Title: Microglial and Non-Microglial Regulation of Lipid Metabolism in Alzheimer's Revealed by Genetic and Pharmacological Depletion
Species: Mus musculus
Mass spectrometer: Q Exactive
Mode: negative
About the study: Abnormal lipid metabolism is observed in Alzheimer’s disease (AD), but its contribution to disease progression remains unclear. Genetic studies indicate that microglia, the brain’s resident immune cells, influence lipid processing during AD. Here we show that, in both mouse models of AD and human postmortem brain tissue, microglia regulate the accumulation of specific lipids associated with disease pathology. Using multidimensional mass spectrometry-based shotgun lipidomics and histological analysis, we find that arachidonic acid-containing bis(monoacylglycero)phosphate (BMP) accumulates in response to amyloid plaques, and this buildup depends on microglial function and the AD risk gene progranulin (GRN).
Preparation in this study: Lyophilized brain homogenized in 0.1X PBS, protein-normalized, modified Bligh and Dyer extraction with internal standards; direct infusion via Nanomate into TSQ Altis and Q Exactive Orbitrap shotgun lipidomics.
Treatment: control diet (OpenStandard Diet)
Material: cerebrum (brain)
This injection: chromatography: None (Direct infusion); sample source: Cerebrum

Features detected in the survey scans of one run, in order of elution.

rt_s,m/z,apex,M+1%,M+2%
212,684.539,5.8e4,32,-
212,728.557,4.9e4,-,-
212,749.530,4.7e4,-,-
212,769.500,4.3e4,-,-
212,862.605,4.2e4,-,-
212,575.945,4.0e4,-,-
212,718.464,3.8e4,-,-
212,794.546,3.7e4,41,-
212,808.568,3.6e4,50,-
212,744.553,3.4e4,-,-
212,929.133,3.3e4,-,-
212,557.309,3.2e4,-,-
212,716.521,3.2e4,-,-
212,587.318,3.2e4,-,-
212,758.531,3.1e4,-,-
212,575.466,2.9e4,-,-
212,647.464,2.8e4,-,-
212,572.429,2.8e4,-,-
212,776.559,2.7e4,74,-
212,826.432,2.7e4,-,-
212,592.479,2.5e4,-,-
212,796.510,2.3e4,-,-
212,856.568,2.3e4,-,-
212,550.518,2.3e4,-,-
212,973.122,2.2e4,-,-
212,655.420,2.1e4,-,-
212,846.526,2.0e4,-,-
212,704.302,2.0e4,-,-
212,876.428,2.0e4,-,-
212,798.644,1.9e4,-,-
212,874.606,1.9e4,-,-
212,596.470,1.9e4,-,-
212,974.552,1.9e4,-,-
212,699.587,1.9e4,-,-
212,880.569,1.8e4,-,-
212,808.665,1.7e4,-,-
212,902.932,1.7e4,-,-
212,830.589,1.7e4,-,-
212,657.484,1.6e4,-,-
212,602.427,1.6e4,-,-
212,634.335,1.4e4,-,-
212,629.337,1.4e4,-,-
212,722.468,1.4e4,-,-
212,758.496,1.3e4,-,-
213,564.534,5.3e4,-,-
213,772.527,4.3e4,-,-
213,750.481,3.3e4,-,-
213,941.803,3.1e4,-,-
213,727.001,3.0e4,-,-
213,623.466,2.7e4,-,-
213,567.534,2.4e4,-,-
213,562.519,2.0e4,-,-
213,983.812,1.9e4,-,-
213,862.234,1.8e4,-,-
213,813.732,1.5e4,-,-
213,760.440,1.4e4,-,-
214,742.385,3.7e4,-,-
214,739.506,3.3e4,-,-
214,604.325,3.1e4,-,-
214,610.450,2.9e4,-,-
214,608.951,2.6e4,-,-
215,842.931,6.2e4,-,-
215,721.336,4.6e4,-,-
215,567.949,2.9e4,-,-
215,856.928,2.4e4,-,-
215,641.946,2.0e4,-,-
215,655.309,1.5e4,-,-
215,976.927,1.5e4,-,-
215,560.270,6.4e3,-,-
216,760.484,5.8e4,-,-
216,713.993,2.9e4,-,-
216,712.485,2.3e4,-,-
216,759.977,2.2e4,-,-
216,729.542,1.8e4,-,-
216,918.489,1.8e4,-,-
216,914.531,1.7e4,-,-
216,740.009,1.7e4,-,-
216,795.571,1.6e4,-,-
216,829.462,1.6e4,-,-
216,722.970,1.6e4,-,-
216,956.920,1.3e4,-,-
219,578.273,4.6e4,-,-
219,583.471,1.6e4,-,-
219,940.827,1.1e4,-,-
219,818.584,1.1e4,-,-
219,834.581,5.9e4,-,-
219,834.560,2.7e4,-,-
219,767.936,2.2e4,-,-
219,876.428,2.1e4,-,-
219,710.971,2.0e4,-,-
219,874.928,1.8e4,-,-
219,774.496,1.8e4,-,-
219,700.938,1.6e4,-,-
219,555.440,1.5e4,-,-
219,712.483,1.5e4,-,-
219,845.608,1.4e4,-,-
219,626.444,1.4e4,-,-
219,604.312,1.4e4,-,-
219,696.466,1.3e4,-,-
219,791.934,1.2e4,-,-
219,824.933,1.1e4,-,-
220,809.430,1.7e4,-,-
220,700.415,1.4e4,-,-
220,608.474,1.1e4,-,-
220,642.494,9.7e3,-,-
220,924.924,2.0e4,-,-
220,968.845,1.3e4,-,-
220,813.732,1.0e4,-,-
220,890.929,9.9e3,-,-
220,702.963,7.4e3,-,-
222,758.531,4.1e4,-,-
222,989.088,3.1e4,-,-
222,658.948,2.5e4,-,-
222,843.592,2.2e4,-,-
222,967.084,2.1e4,-,-
222,634.946,1.8e4,-,-
222,788.972,1.6e4,-,-
222,806.545,4.8e4,-,-
222,807.499,3.8e4,-,-
222,726.499,3.3e4,-,-
222,641.946,2.7e4,-,-
222,862.555,2.1e4,-,-
222,771.977,1.8e4,-,-
222,587.502,1.3e4,-,-
223,834.569,4.2e4,-,-
223,678.463,3.1e4,-,-
223,905.827,2.4e4,-,-
224,780.516,7.9e4,21,-
224,726.542,7.9e4,44,-
224,772.526,6.8e4,-,-
224,859.521,6.5e4,-,-
224,684.539,6.0e4,-,-
224,905.619,5.8e4,-,-
224,630.376,5.8e4,-,-
224,773.530,5.8e4,-,-
224,814.559,5.5e4,-,-
224,801.403,5.3e4,51,-
224,879.604,5.2e4,-,-
224,591.476,5.1e4,-,-
224,695.476,5.1e4,-,-
224,722.512,5.0e4,-,-
224,907.635,4.9e4,-,-
224,850.549,4.7e4,-,-
224,973.548,4.7e4,-,-
224,917.486,4.7e4,-,-
224,808.568,4.4e4,39,-
224,913.528,4.0e4,49,-
224,785.551,3.8e4,-,-
224,724.498,3.7e4,-,-
224,607.471,3.5e4,-,-
224,593.492,3.4e4,-,-
224,942.806,2.8e4,-,-
224,744.553,2.8e4,-,-
224,589.460,2.7e4,-,-
224,787.566,2.7e4,-,-
224,785.701,2.6e4,-,-
224,981.842,2.6e4,-,-
224,983.811,2.5e4,-,-
224,602.427,2.5e4,-,-
224,637.445,2.4e4,-,-
224,563.302,2.4e4,-,-
224,998.828,2.4e4,-,-
224,700.537,2.4e4,-,-
224,876.621,2.3e4,-,-
224,700.415,2.3e4,-,-
224,976.782,2.2e4,-,-
224,874.606,2.0e4,-,-
224,605.455,1.9e4,-,-
224,644.473,1.9e4,-,-
224,783.435,1.8e4,-,-
224,801.545,1.8e4,-,-
224,860.541,1.8e4,-,-
224,980.134,1.7e4,-,-
224,888.848,1.6e4,-,-
224,911.558,1.5e4,-,-
224,985.825,1.5e4,-,-
224,830.590,1.5e4,-,-
224,949.842,1.4e4,-,-
225,727.001,3.8e4,-,-
225,887.608,2.2e4,-,-
225,676.441,1.8e4,-,-
225,559.471,1.7e4,-,-
226,703.192,3.6e4,46,-
226,795.515,1.4e4,-,-
226,726.438,3.0e4,-,-
226,580.337,2.1e4,-,-
227,694.352,2.1e4,-,-
228,850.548,3.9e4,-,-
228,834.485,2.8e4,-,-
228,909.423,2.1e4,-,-
228,983.081,1.9e4,-,-
228,768.528,1.7e4,-,-
228,739.169,1.6e4,-,-
228,567.444,1.1e4,-,-
228,821.515,5.7e4,-,-
228,763.508,5.2e4,-,-
228,908.922,4.9e4,-,-
228,684.539,4.9e4,-,-
228,770.950,4.5e4,-,-
228,723.476,4.4e4,-,-
228,786.390,3.6e4,-,-
228,842.588,3.5e4,-,-
228,768.954,3.2e4,-,-
228,721.499,3.2e4,-,-
228,854.495,3.1e4,-,-
228,617.945,2.7e4,-,-
228,587.503,2.0e4,-,-
228,711.476,1.9e4,-,-
228,599.362,1.5e4,-,-
228,566.521,1.4e4,-,-
229,593.448,3.5e4,-,-
229,608.283,2.0e4,-,-
230,735.476,6.4e4,78,-
230,553.279,3.5e4,-,-
230,844.604,3.5e4,-,-
230,743.439,3.1e4,-,-
230,802.406,2.2e4,-,-
230,784.511,2.1e4,-,-
230,908.844,2.1e4,-,-
230,830.590,1.8e4,-,-
230,650.941,1.6e4,-,-
230,655.308,1.6e4,-,-
230,751.526,1.5e4,-,-
231,984.824,7.9e4,-,-
231,906.632,7.9e4,-,-
231,943.538,7.6e4,56,-
231,909.547,7.5e4,58,-
231,643.381,7.5e4,51,-
231,784.547,7.5e4,-,-
231,904.616,7.4e4,67,-
231,840.563,7.3e4,-,-
231,775.933,7.3e4,-,-
231,564.534,7.1e4,32,-
231,709.941,7.0e4,-,-
231,808.511,6.9e4,61,-
231,863.563,6.9e4,54,-
231,659.944,6.7e4,-,-
231,684.539,6.7e4,-,-
231,806.495,6.6e4,55,-
231,567.434,6.5e4,-,-
231,598.358,6.5e4,-,-
231,732.479,6.4e4,43,-
231,748.986,6.2e4,145,-
231,759.463,6.1e4,36,-
231,724.483,6.1e4,99,-
231,747.477,6.0e4,95,-
231,825.929,5.9e4,-,-
231,721.335,5.7e4,-,-
231,581.513,5.7e4,42,-
231,663.422,5.5e4,27,-
231,925.923,5.5e4,-,-
231,772.985,5.5e4,79,-
231,625.942,5.3e4,-,-
231,875.926,5.3e4,-,-
231,752.847,5.2e4,-,-
231,760.484,5.1e4,109,-
231,699.494,5.0e4,59,-
231,941.919,4.9e4,-,-
231,830.532,4.8e4,-,-
231,769.500,4.8e4,-,-
231,860.589,4.7e4,-,-
231,787.852,4.7e4,-,-
231,808.929,4.6e4,-,-
231,862.604,4.6e4,-,-
231,821.854,4.6e4,-,-
231,870.944,4.6e4,-,-
231,815.561,4.6e4,-,-
231,726.499,4.6e4,81,-
231,842.588,4.6e4,125,-
231,564.342,4.6e4,-,-
231,772.526,4.5e4,-,-
231,764.521,4.4e4,-,-
231,704.405,4.3e4,-,-
231,557.308,4.2e4,-,-
231,703.192,4.2e4,-,-
231,575.945,4.2e4,44,-
231,802.557,4.0e4,-,-
231,886.604,4.0e4,-,-
231,975.919,3.9e4,-,-
231,997.825,3.9e4,-,-
231,623.466,3.9e4,-,-
231,913.528,3.9e4,-,-
231,861.546,3.9e4,-,-
231,806.545,3.8e4,-,-
231,758.531,3.8e4,-,-
231,808.568,3.6e4,-,-
231,794.567,3.6e4,-,-
231,759.938,3.6e4,-,-
231,723.978,3.6e4,-,-
231,854.495,3.4e4,-,-
231,970.937,3.3e4,-,-
231,728.009,3.3e4,-,-
231,742.536,3.3e4,-,-
231,587.318,3.2e4,-,-
231,759.977,3.2e4,-,-
231,567.948,3.1e4,-,-
231,605.455,3.1e4,-,-
231,727.545,3.0e4,-,-
231,868.948,3.0e4,-,-
231,639.460,3.0e4,-,-
231,730.545,3.0e4,-,-
231,968.845,2.8e4,-,-
231,676.946,2.8e4,-,-
231,562.518,2.7e4,-,-
231,812.443,2.7e4,-,-
231,890.929,2.7e4,-,-
231,784.484,2.6e4,134,-
231,909.927,2.6e4,-,-
231,741.940,2.5e4,-,-
231,733.413,2.5e4,-,-
231,808.664,2.5e4,-,-
231,613.300,2.5e4,-,-
231,809.612,2.4e4,-,-
231,710.468,2.3e4,-,-
231,599.319,2.3e4,-,-
231,570.339,2.3e4,-,-
231,729.455,2.2e4,-,-
231,862.234,2.2e4,-,-
231,976.421,2.2e4,-,-
231,569.308,2.2e4,-,-
231,680.954,2.1e4,-,-
231,624.952,2.1e4,-,-
231,729.542,2.1e4,-,-
231,913.578,2.0e4,-,-
231,974.552,2.0e4,-,-
231,575.315,2.0e4,-,-
231,580.337,2.0e4,-,-
231,834.947,1.9e4,-,-
231,777.362,1.9e4,-,-
231,777.510,1.9e4,-,-
231,937.804,1.9e4,-,-
231,880.568,1.8e4,-,-
231,791.937,1.8e4,-,-
231,870.620,1.8e4,-,-
231,631.345,1.8e4,-,-
231,756.934,1.7e4,-,-
231,634.946,1.6e4,-,-
231,587.549,1.5e4,-,-
231,938.830,4.2e4,-,-
231,575.465,3.2e4,-,-
231,796.510,2.8e4,-,-
231,710.372,2.2e4,-,-
231,683.499,2.1e4,-,-
231,739.380,2.1e4,-,-
231,700.937,2.0e4,-,-
231,795.548,1.9e4,-,-
231,621.450,1.9e4,-,-
231,767.936,1.7e4,-,-
231,615.482,1.5e4,-,-
232,785.700,1.6e4,-,-
232,783.436,1.2e4,-,-
233,563.302,1.6e4,-,-
233,593.448,2.0e4,-,-
235,747.477,5.3e4,-,-
235,756.935,1.5e4,-,-
236,575.945,3.4e4,-,-
236,604.325,2.5e4,-,-
236,589.460,1.9e4,-,-
236,796.484,1.6e4,-,-
237,741.382,7.9e4,48,-
237,828.459,6.4e4,29,-
237,722.339,2.5e4,-,-
237,575.315,2.1e4,-,-
237,918.490,1.9e4,-,-
237,644.473,1.8e4,-,-
237,634.947,1.2e4,-,-
237,678.409,2.0e4,-,-
237,983.812,2.0e4,-,-
237,621.450,1.7e4,-,-
237,602.427,1.6e4,-,-
237,743.541,1.4e4,-,-
237,615.465,1.2e4,-,-
237,721.462,1.2e4,-,-
239,793.435,1.7e4,-,-
